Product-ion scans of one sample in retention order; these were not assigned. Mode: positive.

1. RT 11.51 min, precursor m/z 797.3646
387.263(4%)
658.437(3%)
659.415(2%)
661.467(2%)
794.693(3%)
795.506(4%)
795.555(3%)
795.641(3%)
795.694(3%)
797.366(100%)

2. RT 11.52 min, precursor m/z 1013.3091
237.062(50%)
299.050(41%)
355.061(100%)
356.061(34%)
357.060(20%)
359.019(34%)
371.093(42%)
372.093(17%)
429.083(39%)
430.083(18%)

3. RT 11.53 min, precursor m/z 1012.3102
237.063(60%)
238.064(16%)
299.050(39%)
355.061(100%)
356.062(37%)
357.059(18%)
359.020(32%)
371.093(45%)
429.082(42%)
445.114(17%)

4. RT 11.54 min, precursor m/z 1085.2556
521.108(39%)
522.108(20%)
541.119(50%)
542.121(24%)
595.128(18%)
1017.266(100%)
1018.267(92%)
1019.267(79%)
1020.265(38%)
1021.264(17%)

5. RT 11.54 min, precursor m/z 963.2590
149.019(29%)
225.025(36%)
239.078(74%)
281.036(37%)
299.048(100%)
341.007(28%)
355.061(83%)
359.020(73%)
415.029(34%)
429.083(53%)

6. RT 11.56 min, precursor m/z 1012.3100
237.062(59%)
299.050(31%)
355.061(100%)
356.062(32%)
357.059(19%)
359.019(38%)
371.092(40%)
429.082(42%)
430.085(17%)
445.116(16%)

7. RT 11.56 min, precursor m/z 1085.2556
521.107(40%)
522.109(18%)
541.118(53%)
542.117(23%)
543.119(17%)
1017.267(100%)
1018.267(87%)
1019.266(88%)
1020.267(41%)
1021.267(23%)

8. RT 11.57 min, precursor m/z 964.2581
149.019(30%)
221.066(26%)
225.025(32%)
239.079(58%)
281.037(34%)
299.049(100%)
355.060(70%)
359.019(68%)
415.030(29%)
429.083(44%)

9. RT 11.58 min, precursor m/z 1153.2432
521.115(2%)
522.109(2%)
541.114(3%)
1017.267(91%)
1018.268(100%)
1019.266(82%)
1020.266(52%)
1021.266(21%)
1022.263(8%)

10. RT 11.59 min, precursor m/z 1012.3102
237.062(63%)
299.049(36%)
355.060(100%)
356.061(34%)
357.059(18%)
359.019(39%)
371.092(43%)
429.083(41%)
430.082(17%)
445.115(16%)

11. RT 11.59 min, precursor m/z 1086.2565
447.087(15%)
521.108(36%)
541.119(41%)
542.121(18%)
615.141(15%)
1017.266(100%)
1018.268(80%)
1019.267(70%)
1020.267(41%)
1021.265(21%)

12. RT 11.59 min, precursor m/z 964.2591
221.067(38%)
225.025(33%)
239.079(65%)
281.037(32%)
299.050(100%)
355.060(86%)
356.062(32%)
359.019(71%)
415.029(28%)
429.083(55%)

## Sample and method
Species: Rivulariaceae (cyanobacteria)
Acquired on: maXis
Extract: crude extract
Method: C18 reversed phase LC-MS/MS, maXis Q-TOF, ESI
Project: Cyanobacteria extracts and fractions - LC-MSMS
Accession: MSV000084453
